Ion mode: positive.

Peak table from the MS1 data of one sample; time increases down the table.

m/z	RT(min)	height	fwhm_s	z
195.988	17.85	2.1e1	3	-
142.962	17.86	6.1e1	4	-
144.984	17.86	3.5e1	3	-
213.888	17.87	6.1e1	6	-
174.952	17.88	4.4e1	4	-
294.860	17.88	3.9e1	5	-
379.783	17.90	1.6e1	3	-
304.888	17.91	3.4e1	5	-
117.932	17.91	3.2e1	7	-
163.988	17.91	3.2e1	4	-
137.986	17.91	1.8e1	6	-
225.884	17.91	1.3e1	2	-
246.857	17.92	6.3e1	7	-
256.889	17.92	3.1e1	4	-
122.963	17.92	1.6e1	7	-
109.020	17.92	1.6e1	12	-
408.779	17.93	6.0e1	5	-
143.955	17.93	4.1e1	11	-
144.978	17.93	3.9e1	7	-
494.807	17.93	2.0e1	3	-
114.965	17.94	6.7e1	24	-
149.953	17.94	6.3e1	8	-
110.518	17.94	2.9e1	13	-
183.989	17.94	1.3e1	6	-
171.993	17.95	4.7e1	10	-
225.892	17.95	1.3e1	5	-
136.454	17.95	1.1e1	6	-
124.956	17.96	1.2e1	7	-
121.961	17.96	1.2e1	7	-
427.776	17.96	1.1e1	6	-
105.955	17.96	1.0e1	5	-
503.754	17.97	2.1e1	4	-
724.577	17.97	1.4e1	6	-
206.432	17.97	1.2e1	8	-
414.742	17.98	6.0e1	14	-
338.841	17.98	6.0e1	7	-
305.864	17.98	5.7e1	5	-
210.921	17.98	5.3e1	9	-
236.946	17.98	3.6e1	9	-
537.700	17.98	1.7e1	9	-
103.955	17.98	1.5e1	13	-
620.631	17.98	1.2e1	5	-
507.718	17.98	1.1e1	5	-
386.830	17.99	4.2e1	9	-
185.916	17.99	3.2e1	5	-
155.982	17.99	2.0e1	5	-
109.017	17.99	1.4e1	8	-
488.724	17.99	1.3e1	4	-
387.835	17.99	2.2e1	4	-
127.451	17.99	1.6e1	13	-
572.683	17.99	1.6e1	3	-
350.863	18.00	3.3e1	5	-
652.635	18.00	2.1e1	7	-
413.767	18.00	1.6e1	3	-
311.857	18.00	1.6e1	5	-
138.987	18.00	1.5e1	4	-
608.641	18.00	1.4e1	6	-
172.956	18.00	1.4e1	5	-
165.445	18.01	5.3e1	13	-
133.969	18.01	2.8e1	10	-
502.735	18.01	2.3e1	6	-
191.923	18.01	1.9e1	9	-
554.713	18.01	1.6e1	4	-
142.963	18.02	7.0e1	6	-
140.954	18.02	1.6e1	6	-
580.649	18.02	1.4e1	4	-
411.759	18.02	1.3e1	7	-
423.766	18.02	1.3e1	5	-
506.744	18.02	1.0e1	4	-
185.952	18.03	3.2e1	6	-
125.467	18.03	3.0e1	9	-
126.962	18.03	2.2e1	4	-
136.463	18.03	1.4e1	5	-
305.868	18.04	4.3e1	3	-
185.957	18.04	4.3e1	3	-
275.884	18.04	3.5e1	11	-
174.954	18.04	1.3e1	5	-
165.948	18.04	1.1e1	4	-
473.767	18.04	1.0e1	4	-
310.851	18.05	4.6e1	6	-
287.883	18.05	4.6e1	7	-
334.870	18.05	6.2e1	8	-
115.961	18.05	4.3e1	5	-
556.696	18.05	1.6e1	4	-
358.818	18.05	1.1e1	3	-
338.844	18.06	5.2e1	4	-
408.781	18.06	3.0e1	4	-
206.427	18.06	1.1e1	2	-
142.960	18.07	6.3e1	4	-
455.764	18.07	2.8e1	5	-
294.854	18.07	1.1e1	3	-
338.834	18.08	4.2e1	6	-
185.962	18.08	2.3e1	4	-
256.878	18.08	2.0e1	3	-
304.889	18.09	2.4e1	4	-
110.518	18.09	2.2e1	6	-
134.474	18.09	1.5e1	11	-
562.644	18.09	1.1e1	5	-
398.755	18.10	1.5e1	8	-
144.977	18.10	2.0e1	3	-
332.877	18.10	1.3e1	4	-
310.846	18.11	4.9e1	12	-
143.959	18.11	4.4e1	3	-
131.967	18.11	1.7e1	7	-
140.996	18.11	1.0e1	6	-
293.838	18.12	6.0e1	11	-
115.965	18.12	4.3e1	10	-
263.864	18.12	3.5e1	4	-
259.881	18.12	3.3e1	11	-
241.884	18.12	2.3e1	4	-
185.913	18.12	2.2e1	4	-
533.684	18.12	1.1e1	3	-
276.893	18.13	1.9e1	7	-
318.792	18.13	1.5e1	9	-
126.959	18.13	1.3e1	5	-
129.953	18.13	1.0e1	7	-
410.768	18.14	2.1e1	3	-
131.927	18.14	1.5e1	7	-
203.389	18.14	1.1e1	4	-
144.935	18.15	2.3e1	7	-
339.838	18.15	9.1e0	5	-
408.776	18.16	3.5e1	3	-
156.964	18.16	3.0e1	5	-
145.927	18.16	4.2e1	10	-
287.887	18.17	3.7e1	6	-
234.941	18.21	4.1e1	2	-
117.934	18.21	2.7e1	8	-
108.960	18.21	1.3e1	2	-
263.859	18.22	3.1e1	4	-
310.853	18.22	3.1e1	4	-
256.884	18.22	1.7e1	3	-
217.858	18.22	1.2e1	3	-
126.969	18.23	1.2e1	6	-
386.833	18.25	1.5e1	4	-
186.958	18.27	6.2e1	5	-
111.971	18.27	3.7e1	4	-
414.738	18.27	3.1e1	11	-
117.939	18.28	2.5e1	3	-
275.882	18.28	1.4e1	4	-
412.746	18.28	1.4e1	4	-
336.851	18.28	1.0e1	4	-
338.836	18.29	4.2e1	7	-
111.966	18.30	2.9e1	9	-
416.758	18.30	1.4e1	4	-
369.747	18.31	9.1e0	2	-
126.958	18.31	9.1e0	5	-
246.861	18.32	6.3e1	10	-
131.969	18.32	1.1e1	5	-
210.918	18.32	1.1e1	6	-
287.888	18.33	2.7e1	3	-
115.963	18.34	2.9e1	5	-
186.953	18.35	5.2e1	12	-
159.967	18.35	4.4e1	12	-
310.850	18.36	2.7e1	6	-
118.942	18.36	2.3e1	8	-
144.939	18.36	1.2e1	6	-
112.954	18.37	2.2e1	5	-
293.844	18.40	1.6e1	4	-
258.883	18.42	5.8e1	10	-
118.940	18.43	4.1e1	5	-
111.970	18.46	2.0e1	3	-
262.853	18.46	1.0e1	13	-
140.955	18.47	1.2e1	3	-
143.953	18.49	3.7e1	7	-
246.857	18.50	3.5e1	4	-
414.741	18.50	1.7e1	5	-
143.957	18.51	4.2e1	11	-
414.748	18.51	1.8e1	6	-
128.951	18.52	5.1e1	15	-
117.931	18.53	2.9e1	6	-
111.967	18.53	1.7e1	5	-
303.879	18.54	1.4e1	7	-
140.997	18.54	9.8e0	3	-
145.931	18.54	3.8e1	5	-
163.943	18.55	1.1e1	3	-
258.881	18.57	3.9e1	5	-
338.836	18.57	1.9e1	3	-
139.961	18.59	3.1e1	10	-
146.937	18.60	1.9e1	7	-
111.976	18.60	9.5e0	3	-
118.942	18.61	4.6e1	37	-
135.943	18.61	2.3e1	7	-
263.863	18.61	1.8e1	12	-
186.956	18.62	4.1e1	8	-
143.958	18.62	3.9e1	6	-
408.777	18.62	1.3e1	3	-
115.963	18.62	1.3e1	5	-
107.947	18.63	1.7e1	7	-
154.965	18.65	1.3e1	3	-
117.934	18.66	3.7e1	13	-
159.967	18.67	2.3e1	10	-
338.840	18.67	1.8e1	6	-
112.959	18.68	1.6e1	7	-
139.964	18.70	2.9e1	3	-
159.962	18.71	2.1e1	8	-
163.939	18.72	1.5e1	5	-
408.775	18.73	1.3e1	4	-
142.957	18.75	2.7e1	13	-
100.928	18.76	1.6e1	12	-
117.932	18.76	3.8e1	6	-
139.965	18.77	3.2e1	8	-
258.883	18.78	3.5e1	11	-
193.917	18.78	2.0e1	9	-
186.954	18.79	4.7e1	2	-
184.979	18.80	1.1e1	4	-
128.948	18.82	4.7e1	22	-
145.959	18.83	1.2e1	5	-
139.960	18.85	2.0e1	6	-
154.962	18.85	1.2e1	4	-
112.953	18.85	1.1e1	3	-
145.927	18.86	3.7e1	5	-
163.941	18.87	1.2e1	2	-
258.879	18.89	2.1e1	5	-
107.947	18.90	1.7e1	7	-
114.959	18.92	1.5e1	6	-
159.963	18.93	2.2e1	4	-
135.945	18.95	3.3e1	15	1
146.938	18.95	1.9e1	6	-
100.930	18.97	1.6e1	5	-
263.862	18.97	1.4e1	3	-
142.964	18.98	2.9e1	6	-
159.959	18.99	1.9e1	6	-
117.936	19.01	3.5e1	10	-
143.957	19.01	3.0e1	5	-
139.960	19.01	1.5e1	4	-
135.941	19.03	2.7e1	5	-
112.958	19.03	9.1e0	5	-
100.926	19.04	1.2e1	7	-
258.885	19.04	2.7e1	14	-
146.935	19.06	2.1e1	5	-
107.952	19.07	1.7e1	9	-
223.057	19.07	1.0e1	4	-
145.927	19.08	4.7e1	5	-
135.943	19.08	2.7e1	6	-
163.936	19.09	1.9e1	5	-
142.958	19.09	1.9e1	5	-
186.957	19.09	3.4e1	9	-
128.951	19.12	4.1e1	16	-
158.962	19.19	6.7e1	6	-
146.936	19.20	1.5e1	4	-
118.943	19.23	3.3e1	8	-
117.934	19.25	3.9e1	17	-
145.928	19.25	3.6e1	7	-
139.962	19.25	1.6e1	5	-
159.968	19.26	1.3e1	5	-
100.931	19.26	1.1e1	11	-
186.953	19.27	2.6e1	6	-
258.882	19.27	1.7e1	5	-
130.961	19.28	3.1e1	3	-
143.958	19.29	2.7e1	17	-
163.940	19.31	1.5e1	5	-
145.932	19.32	4.1e1	5	-
163.933	19.34	2.0e1	5	-
408.792	19.34	9.1e0	5	-
146.933	19.35	1.6e1	11	-
130.968	19.37	4.0e1	5	-
263.860	19.40	1.4e1	4	-
262.850	19.42	1.1e1	3	-
193.922	19.42	1.2e1	4	-
